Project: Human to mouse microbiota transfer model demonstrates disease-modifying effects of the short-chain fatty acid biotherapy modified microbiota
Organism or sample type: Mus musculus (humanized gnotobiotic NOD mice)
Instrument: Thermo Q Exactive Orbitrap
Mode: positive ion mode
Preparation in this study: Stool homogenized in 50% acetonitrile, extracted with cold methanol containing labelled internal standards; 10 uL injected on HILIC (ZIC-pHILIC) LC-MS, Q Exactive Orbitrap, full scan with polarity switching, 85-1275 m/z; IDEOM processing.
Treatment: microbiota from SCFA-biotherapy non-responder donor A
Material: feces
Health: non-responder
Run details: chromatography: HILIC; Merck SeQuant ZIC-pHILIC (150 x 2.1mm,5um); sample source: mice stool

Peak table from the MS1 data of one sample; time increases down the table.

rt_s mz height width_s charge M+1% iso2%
504 401.287 1.8e6 39 - - -
504 182.118 1.7e6 11 - - -
504 343.152 1.7e6 6 - - -
504 306.098 1.5e6 41 - - -
504 429.166 1.4e6 28 - - -
504 417.271 1.2e6 21 - - -
504 262.094 1.1e6 25 - - -
504 311.103 4.8e6 16 - - -
504 276.145 4.4e6 45 - - -
504 246.134 4.3e6 38 - - -
504 241.118 3.4e6 42 - - -
504 344.133 2.0e6 71 - - -
504 598.177 1.8e6 8 - - -
504 506.306 1.8e6 22 - - -
504 187.061 1.5e6 21 - - -
504 380.192 1.4e6 15 - - -
504 369.141 1.0e6 23 - - -
504 301.090 1.0e6 6 - - -
505 505.295 3.4e6 22 - - -
505 331.129 1.8e6 27 - - -
505 397.162 1.6e6 14 - - -
505 319.150 1.4e6 12 - - -
505 586.177 1.4e6 20 - - -
505 317.183 1.3e6 28 - - -
505 351.176 1.0e6 13 - - -
506 195.086 1.5e6 25 - - -
506 253.091 1.1e6 13 - - -
506 286.093 1.0e6 18 - - -
506 220.089 1.0e6 12 - - -
507 280.141 2.6e6 30 - - -
507 157.086 2.0e6 17 - - -
507 274.141 1.9e6 12 - - -
507 399.177 1.2e6 20 - - -
507 187.145 1.1e6 22 - - -
507 156.077 1.1e6 15 - - -
508 177.076 1.4e6 11 - - -
509 292.118 4.8e6 15 1 21 -
509 373.281 4.3e6 43 - - -
509 433.135 3.0e6 19 - - -
509 238.082 1.4e6 18 - - -
509 395.202 1.3e6 34 - - -
509 243.107 1.2e6 17 - - -
510 271.100 4.2e6 22 - - -
510 310.090 4.1e6 16 - - -
510 152.071 3.6e6 15 - - -
510 268.154 2.8e6 17 - - -
510 401.116 1.9e6 12 - - -
510 337.156 1.8e6 24 - - -
511 367.152 1.3e6 13 - - -
511 217.119 1.1e6 55 - - -
512 256.065 2.5e6 22 - - -
512 356.133 2.1e6 104 - - -
512 192.139 1.0e6 13 - - -
513 286.141 5.2e6 58 - - -
513 328.138 4.4e6 94 - - -
513 184.097 4.2e6 16 - - -
513 616.187 2.7e6 50 - - -
513 258.109 2.6e6 18 - - -
513 250.094 2.6e6 19 - - -
513 166.050 1.9e6 15 - - -
513 232.108 1.5e6 37 - - -
513 255.098 1.5e6 21 - - -
513 441.188 1.4e6 23 - - -
514 236.128 2.1e6 51 - - -
514 376.195 1.8e6 19 - - -
514 237.124 1.7e6 33 - - -
514 154.087 1.4e6 12 - - -
514 118.086 1.0e6 34 - - -
514 268.129 2.9e6 15 - - -
514 334.150 2.1e6 55 - - -
514 287.161 1.5e6 79 - - -
514 129.055 1.4e6 36 - - -
514 381.138 1.1e6 16 - - -
515 341.134 2.2e6 19 - - -
515 245.059 1.2e6 23 - - -
515 309.108 1.1e6 14 - - -
515 358.109 1.1e6 15 - - -
516 308.162 2.4e6 15 - - -
516 343.159 2.1e6 16 - - -
516 239.075 1.5e6 19 - - -
516 290.137 1.5e6 37 - - -
516 357.166 1.4e6 75 - - -
516 418.170 1.2e6 29 - - -
516 144.982 1.2e6 141 - - -
516 250.119 1.1e6 42 - - -
516 294.134 1.0e6 5 - - -
517 366.154 4.9e6 16 - - -
517 289.118 2.3e6 19 - - -
517 338.183 1.5e6 14 - - -
517 315.171 1.4e6 12 - - -
517 865.984 1.1e6 23 - - -
518 134.081 3.1e6 38 - - -
518 322.213 1.1e6 12 - - -
518 355.102 1.1e6 15 - - -
519 183.066 1.0e6 17 - - -
519 219.097 9.9e5 41 - - -
520 325.176 2.8e6 22 - - -
520 184.061 2.1e6 23 - - -
520 238.129 1.3e6 24 - - -
520 387.156 1.2e6 22 - - -
521 170.093 2.3e6 20 - - -
522 320.133 4.2e6 34 - - -
522 218.049 1.7e6 14 - - -
522 335.124 1.5e6 51 - - -
522 164.092 1.3e6 15 - - -
523 115.087 2.1e6 14 - - -
523 280.155 1.7e6 19 - - -
523 188.038 1.6e6 17 - - -
523 139.039 1.0e6 24 - - -
524 180.075 4.2e6 13 - - -
524 251.139 1.3e6 45 - - -
524 196.108 1.3e6 15 - - -
524 317.081 1.2e6 23 - - -
524 427.178 1.2e6 11 - - -
524 344.199 1.1e6 28 - - -
524 246.145 3.4e6 53 - - -
524 216.098 3.2e6 15 - - -
524 203.092 1.9e6 23 - - -
524 448.218 1.5e6 16 - - -
524 195.066 1.0e6 21 - - -
525 202.108 4.7e6 71 - - -
526 197.129 1.2e6 16 - - -
526 320.113 1.2e6 66 - - -
526 865.484 1.2e6 16 - - -
526 326.159 1.2e6 9 - - -
527 360.165 5.1e6 114 - - -
527 284.149 3.9e6 55 - - -
527 216.070 2.4e6 14 - - -
527 324.158 2.1e6 44 - - -
527 465.189 1.3e6 25 - - -
527 397.169 1.3e6 15 - - -
527 207.066 1.2e6 75 - - -
528 362.182 3.2e6 32 - - -
528 435.235 2.8e6 16 - - -
528 503.280 2.3e6 19 - - -
528 283.079 2.0e6 21 - - -
528 272.125 1.8e6 18 - - -
528 126.092 1.2e6 28 - - -
528 317.135 1.0e6 27 - - -
529 225.124 4.8e6 20 - - -
529 281.077 3.7e6 27 - - -
529 410.130 2.1e6 21 - - -
529 245.150 1.5e6 31 - - -
529 367.152 1.1e6 14 - - -
529 314.092 1.1e6 15 - - -
530 382.114 2.6e6 17 - - -
530 224.112 2.3e6 15 - - -
530 173.101 1.2e6 30 - - -
530 168.102 1.1e6 20 - - -
531 229.098 2.2e6 18 - - -
531 214.071 1.9e6 28 - - -
531 361.164 1.2e6 34 - - -
531 334.177 1.0e6 12 - - -
532 273.117 3.0e6 20 - - -
532 301.139 2.4e6 46 - - -
532 407.192 1.6e6 37 - - -
533 244.099 1.5e6 14 - - -
533 204.044 1.2e6 17 - - -
533 123.044 1.1e6 28 - - -
533 347.194 1.1e6 29 - - -
533 211.108 2.4e6 45 - - -
533 349.160 2.1e6 38 - - -
533 305.150 1.2e6 39 - - -
533 187.145 1.1e6 16 - - -
534 224.129 5.2e6 17 - - -
534 204.087 4.4e6 16 - - -
534 276.088 1.3e6 57 - - -
534 465.272 1.3e6 41 - - -
535 215.139 2.8e6 45 - - -
535 279.096 2.0e6 16 - - -
535 110.072 1.2e6 14 - - -
536 300.121 4.3e6 19 1 21 -
536 343.152 2.7e6 31 - - -
536 238.094 2.7e6 20 - - -
536 252.144 1.2e6 22 - - -
536 192.077 1.1e6 19 - - -
537 136.076 1.6e6 17 - - -
537 360.129 1.3e6 85 - - -
537 156.077 1.3e6 22 - - -
537 337.176 1.1e6 28 - - -
538 260.092 2.1e6 22 - - -
538 304.082 1.3e6 22 - - -
538 176.129 1.0e6 23 - - -
538 393.250 1.0e6 19 - - -
539 246.124 1.3e6 21 - - -
540 284.126 4.0e6 49 - - -
540 254.124 3.3e6 80 - - -
540 330.118 2.6e6 23 - - -
540 166.108 2.2e6 12 - - -
540 149.081 1.3e6 11 - - -
541 332.171 2.1e6 62 - - -
541 233.113 1.1e6 61 - - -
542 277.119 1.8e6 25 - - -
542 326.159 1.1e6 5 - - -
542 463.124 1.1e6 15 - - -
542 437.193 1.0e6 15 - - -
543 255.145 1.6e6 39 - - -
543 220.082 1.1e6 18 - - -
543 318.098 1.0e6 24 - - -
543 230.048 2.7e6 18 - - -
